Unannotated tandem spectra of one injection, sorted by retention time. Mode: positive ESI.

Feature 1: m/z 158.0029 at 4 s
S, > 50 %: 125.0025 | M, 10–50 %: 97.0076 / 106.9919 | W, ≤ 10 %: 78.9972

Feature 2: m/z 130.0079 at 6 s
S, > 50 %: 88.9526 / 97.0076 | M, 10–50 %: 78.9972 / 87.0041 / 106.9631 / 120.0236 | W, ≤ 10 %: 60.9581 / 84.9598 / 113.9637 / 124.9738 / 125.9609

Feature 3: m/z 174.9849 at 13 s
S, > 50 %: 125.0025 / 174.9850 | M, 10–50 %: 97.0077 / 106.9919 / 158.0030 / 163.9626 | W, ≤ 10 %: 84.9598 / 148.0187 / 154.9571 / 156.9744 / 161.9578 / 166.0291 / 172.9682

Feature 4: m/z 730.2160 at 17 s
S, > 50 %: 730.2224 | M, 10–50 %: 138.0547 / 388.1224 / 406.1320 / 485.3050 | W, ≤ 10 %: 86.9631 / 126.0553 / 135.0027 / 148.9617 / 166.9523 / 168.0657 / 184.9784 / 203.0529 / 204.0868 / 208.0583 / 226.0694 / 242.0343 / 244.0795 / 260.0515 / 365.1065 / 422.1018 / 486.3069 / 550.1738 / 584.1605

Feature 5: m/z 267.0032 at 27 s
S, > 50 %: 257.0191 | M, 10–50 %: 84.9598 | W, ≤ 10 %: 102.9703 / 121.0649 / 234.9514 / 239.0080 / 248.9673 / 258.0211 / 267.0026

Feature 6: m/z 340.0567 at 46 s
S, > 50 %: 84.9598 / 271.0345 / 289.0448 / 299.0290 | M, 10–50 %: 102.9700 / 162.0073 / 238.0126 / 256.0238 / 281.0180 / 312.8767 / 317.0404 | W, ≤ 10 %: 80.9480 / 88.0757 / 146.0271 / 288.9907 / 300.0315 / 316.9835

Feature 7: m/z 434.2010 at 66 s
S, > 50 %: 175.0339 / 346.1841 / 347.1660 / 434.1997 | W, ≤ 10 %: 90.9767 / 101.1193 / 125.9993 / 286.9495 / 387.9357 / 392.0202 / 415.1226

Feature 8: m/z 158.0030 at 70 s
S, > 50 %: 125.0025 | M, 10–50 %: 97.0076 / 106.9920 | W, ≤ 10 %: 78.9972

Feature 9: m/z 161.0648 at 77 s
S, > 50 %: 84.9599 / 161.0648 | M, 10–50 %: 102.9703 / 120.9810 / 126.0439 / 138.0343 / 139.0517 / 143.9970 | W, ≤ 10 %: 56.9653 / 104.0307 / 113.0360 / 113.9638 / 117.0384 / 134.0127 / 137.9869 / 148.0567

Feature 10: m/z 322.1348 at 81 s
S, > 50 %: 303.1410 | M, 10–50 %: 304.1444 / 322.1345 | W, ≤ 10 %: 207.0552 / 233.0701 / 277.0934

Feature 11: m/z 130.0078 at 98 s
S, > 50 %: 88.9526 / 97.0076 | M, 10–50 %: 78.9972 / 87.0041 / 106.9631 / 120.0237 | W, ≤ 10 %: 84.9598 / 124.9737

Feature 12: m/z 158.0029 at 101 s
S, > 50 %: 125.0025 | M, 10–50 %: 97.0076 / 106.9919 | W, ≤ 10 %: 78.9972

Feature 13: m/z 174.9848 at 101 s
S, > 50 %: 125.0026 / 174.9850 | M, 10–50 %: 84.9598 / 97.0076 / 106.9920 / 158.0029 / 163.9626 / 172.9679 | W, ≤ 10 %: 87.0442 / 92.9496 / 99.0805 / 146.0411 / 148.0187 / 154.9575 / 156.9743 / 161.9577

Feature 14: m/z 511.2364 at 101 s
S, > 50 %: 511.2362 | M, 10–50 %: 349.1835 | W, ≤ 10 %: 201.8752 / 267.9227 / 331.1127 / 483.5139

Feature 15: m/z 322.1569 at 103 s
S, > 50 %: 303.1407 | M, 10–50 %: 304.1442 / 322.1536

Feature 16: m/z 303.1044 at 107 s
S, > 50 %: 303.1044 | M, 10–50 %: 231.0839 | W, ≤ 10 %: 109.0760 / 232.0874 / 259.0788 / 290.8955

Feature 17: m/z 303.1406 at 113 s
S, > 50 %: 303.1409 | M, 10–50 %: 231.0839 | W, ≤ 10 %: 109.0760 / 232.0877

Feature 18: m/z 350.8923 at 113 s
S, > 50 %: 90.9767 | M, 10–50 %: 259.1429 / 277.0953 / 282.9045 | W, ≤ 10 %: 220.9340 / 232.9285 / 233.0696 / 286.9313 / 300.9145 / 318.1225

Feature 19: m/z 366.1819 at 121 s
S, > 50 %: 347.1678 | M, 10–50 %: 348.1712 / 366.1818

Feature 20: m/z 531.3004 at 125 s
S, > 50 %: 393.2088 / 487.1828 | M, 10–50 %: 204.0867 / 492.7922 | W, ≤ 10 %: 69.9640 / 126.0544 / 225.7522 / 264.0758 / 406.9735 / 490.8234

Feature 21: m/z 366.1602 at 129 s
S, > 50 %: 366.1600 | M, 10–50 %: 233.0695 / 347.1679 | W, ≤ 10 %: 163.0279 / 189.0434 / 193.0652 / 205.0907 / 207.0547 / 208.0568 / 234.0744 / 251.0800 / 252.0830 / 259.0846 / 277.0949 / 278.0984 / 321.1200 / 322.1253 / 348.1709

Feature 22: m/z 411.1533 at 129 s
S, > 50 %: 365.1486 | M, 10–50 %: 207.0540 / 233.0696 / 277.0954 / 321.1218 | W, ≤ 10 %: 163.0277 / 189.0433 / 251.0800 / 366.1519

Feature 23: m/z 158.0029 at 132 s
S, > 50 %: 125.0025 | M, 10–50 %: 97.0076 / 106.9919 | W, ≤ 10 %: 78.9972

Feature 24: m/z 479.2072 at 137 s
S, > 50 %: 391.1940 / 479.2104 | M, 10–50 %: 89.0598 / 109.0050 / 153.0312 | W, ≤ 10 %: 133.0859 / 392.1971 / 435.2200

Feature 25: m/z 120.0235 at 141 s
S, > 50 %: 97.0076 / 120.0236 | M, 10–50 %: 78.9972 / 84.9598 / 98.0201 / 107.0253 | W, ≤ 10 %: 56.9652 / 68.9524 / 79.0181 / 88.0231 / 97.0282 / 102.0129 / 102.9703

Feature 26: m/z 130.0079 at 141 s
S, > 50 %: 88.9526 / 97.0076 | M, 10–50 %: 78.9972 / 87.0041 / 106.9631 / 120.0236 | W, ≤ 10 %: 113.9637 / 124.9737

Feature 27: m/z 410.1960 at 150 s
S, > 50 %: 351.1890 / 410.1969 | M, 10–50 %: 193.0652 / 352.1914 / 391.1944 | W, ≤ 10 %: 121.0077 / 123.0234 / 135.0231 / 136.0760 / 137.0391 / 147.0237 / 149.0391 / 194.0689 / 207.0432 / 219.0817 / 233.0589 / 249.1172 / 251.1027 / 321.1151 / 336.8642 / 349.1841 / 350.1871 / 354.8739 / 364.8593 / 387.1035 / 392.1969

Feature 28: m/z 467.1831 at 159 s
S, > 50 %: 467.1843 | W, ≤ 10 %: 56.9653 / 119.0015 / 145.0171 / 163.0279 / 177.0432 / 181.0385 / 189.0434 / 203.0588 / 207.0544 / 221.0699 / 231.0539 / 233.0698 / 247.0852 / 251.0802 / 259.0851 / 265.0950 / 277.0957 / 291.1108 / 303.1110 / 321.1220 / 335.1378 / 365.1488 / 366.1528 / 379.1639 / 408.1921 / 409.1767

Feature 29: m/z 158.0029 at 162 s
S, > 50 %: 125.0025 | M, 10–50 %: 97.0076 / 106.9920 | W, ≤ 10 %: 78.9972 / 124.0464

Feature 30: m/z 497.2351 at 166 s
S, > 50 %: 497.2366 | W, ≤ 10 %: 207.0550 / 233.0704 / 251.0797 / 277.0945 / 438.2391 / 485.3034

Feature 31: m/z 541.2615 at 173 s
S, > 50 %: 541.2635 | W, ≤ 10 %: 207.0551 / 233.0693 / 275.1101 / 276.1131 / 277.0949 / 320.1386 / 482.2648 / 483.2702 / 485.3031

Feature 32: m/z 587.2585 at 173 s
S, > 50 %: 541.2531 | M, 10–50 %: 163.0278 / 189.0435 / 207.0542 / 233.0697 / 251.0802 / 277.0956 / 321.1219 | W, ≤ 10 %: 259.0851 / 303.1110 / 347.1385 / 365.1483 / 497.2271 / 542.2567

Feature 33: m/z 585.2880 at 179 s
S, > 50 %: 585.2914 | W, ≤ 10 %: 233.0700 / 251.0807 / 275.1098 / 276.1131 / 277.0946 / 319.1357 / 320.1396 / 485.3029 / 526.2909 / 527.2970

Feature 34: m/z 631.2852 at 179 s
S, > 50 %: 233.0698 / 277.0956 / 585.2801 | M, 10–50 %: 163.0279 / 189.0434 / 207.0542 / 251.0801 / 321.1219 / 365.1487 / 586.2834 | W, ≤ 10 %: 181.0385 / 259.0851 / 303.1112 / 347.1385 / 391.1645 / 409.1751 / 541.2539

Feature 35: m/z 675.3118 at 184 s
S, > 50 %: 207.0543 / 233.0698 / 277.0957 / 629.3060 | M, 10–50 %: 163.0278 / 189.0436 / 251.0802 / 303.1103 / 321.1223 / 365.1489 / 630.3123 | W, ≤ 10 %: 119.0019 / 145.0174 / 181.0382 / 259.0856 / 347.1394 / 391.1643 / 409.1753 / 435.1904 / 585.2767

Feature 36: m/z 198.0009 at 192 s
S, > 50 %: 174.9850 | M, 10–50 %: 125.0026 / 198.0010 | W, ≤ 10 %: 106.9920 / 156.9744 / 158.0030 / 176.0134 / 179.9903

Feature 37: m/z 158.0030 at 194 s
S, > 50 %: 125.0026 | M, 10–50 %: 97.0077 / 106.9920 | W, ≤ 10 %: 78.9972

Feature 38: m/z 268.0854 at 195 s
S, > 50 %: 245.0697 | M, 10–50 %: 227.0593 / 263.0801 | W, ≤ 10 %: 171.0331 / 189.0435 / 209.0485 / 244.9361 / 246.0730

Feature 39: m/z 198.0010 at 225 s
S, > 50 %: 174.9851 | M, 10–50 %: 106.9920 / 125.0026 / 158.0030 / 198.0010 | W, ≤ 10 %: 156.9744 / 176.0136 / 179.9905

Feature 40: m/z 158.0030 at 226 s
S, > 50 %: 125.0025 | M, 10–50 %: 97.0076 / 106.9919 | W, ≤ 10 %: 78.9971

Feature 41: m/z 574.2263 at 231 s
S, > 50 %: 469.1569 | M, 10–50 %: 172.9429 / 190.9533 / 195.9588 / 213.9694 / 389.2003 / 451.1455 / 470.1603 / 487.1676 | W, ≤ 10 %: 154.9321 / 371.1898

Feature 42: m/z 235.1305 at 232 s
S, > 50 %: 235.1307 | M, 10–50 %: 120.0809 / 212.9645 | W, ≤ 10 %: 58.9608 / 84.9600 / 99.9870 / 117.9975 / 162.0914 / 168.9747 / 171.0329 / 184.9695 / 189.0437 / 194.1175 / 194.9535

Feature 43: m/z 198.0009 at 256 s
S, > 50 %: 174.9850 | M, 10–50 %: 106.9920 / 125.0026 / 158.0029 / 176.0134 / 198.0009 | W, ≤ 10 %: 84.9598 / 97.0078 / 156.9745 / 179.9904

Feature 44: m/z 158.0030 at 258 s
S, > 50 %: 125.0026 | M, 10–50 %: 97.0077 / 106.9920 | W, ≤ 10 %: 78.9972

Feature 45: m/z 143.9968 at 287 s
S, > 50 %: 79.0181 / 84.9598 | M, 10–50 %: 56.9652 / 70.0129 / 88.0232 / 102.9702 / 120.0236 / 121.9661 | W, ≤ 10 %: 120.9808 / 122.0192

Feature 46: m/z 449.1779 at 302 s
S, > 50 %: 385.1359 / 403.1465 | M, 10–50 %: 133.0628 / 133.0992 / 277.0050 / 367.1252 / 421.1569 | W, ≤ 10 %: 81.0685 / 93.0682 / 134.0662 / 173.1326 / 191.1430 / 251.1642 / 258.9948 / 311.1851 / 349.1124 / 386.1401 / 404.1489

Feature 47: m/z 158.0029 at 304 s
S, > 50 %: 125.0026 | M, 10–50 %: 97.0077 / 106.9920 | W, ≤ 10 %: 78.9972 / 115.0592 / 124.0646

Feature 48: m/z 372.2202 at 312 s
S, > 50 %: 67.0546 / 81.0701 / 93.0699 / 95.0856 / 107.0856 / 121.1012 / 372.2181 | M, 10–50 %: 69.0703 / 79.0545 / 83.0494 / 83.0856 / 91.0544 / 98.9753 / 105.0699 / 109.1013 / 119.0855 / 123.1169 / 132.0114 / 133.1014 / 135.1168 / 147.1169 / 163.1482 / 175.1478 / 191.1790 / 201.0379 / 284.1683 / 326.2138 / 337.1827

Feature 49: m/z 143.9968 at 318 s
S, > 50 %: 79.0181 / 84.9598 | M, 10–50 %: 70.0129 / 88.0232 / 102.9703 / 121.9662 | W, ≤ 10 %: 56.9653 / 120.0237 / 120.9808 / 122.0193

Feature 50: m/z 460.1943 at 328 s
S, > 50 %: 391.1466 | M, 10–50 %: 373.1358 / 409.1572 / 414.1625 | W, ≤ 10 %: 119.0838 / 392.1498 / 396.1518

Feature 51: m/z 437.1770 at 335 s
S, > 50 %: 391.1465 | M, 10–50 %: 373.1357 / 409.1570 / 414.1629 | W, ≤ 10 %: 392.1495 / 396.1519 / 432.1740

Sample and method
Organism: Homo sapiens
Instrument: Q Exactive
Study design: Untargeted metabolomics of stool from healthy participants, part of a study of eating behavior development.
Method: C18 RP-UHPLC, Q Exactive, positive mode
Extract: ethanol-water (9:1)
Material: stool
Clinical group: healthy
Project: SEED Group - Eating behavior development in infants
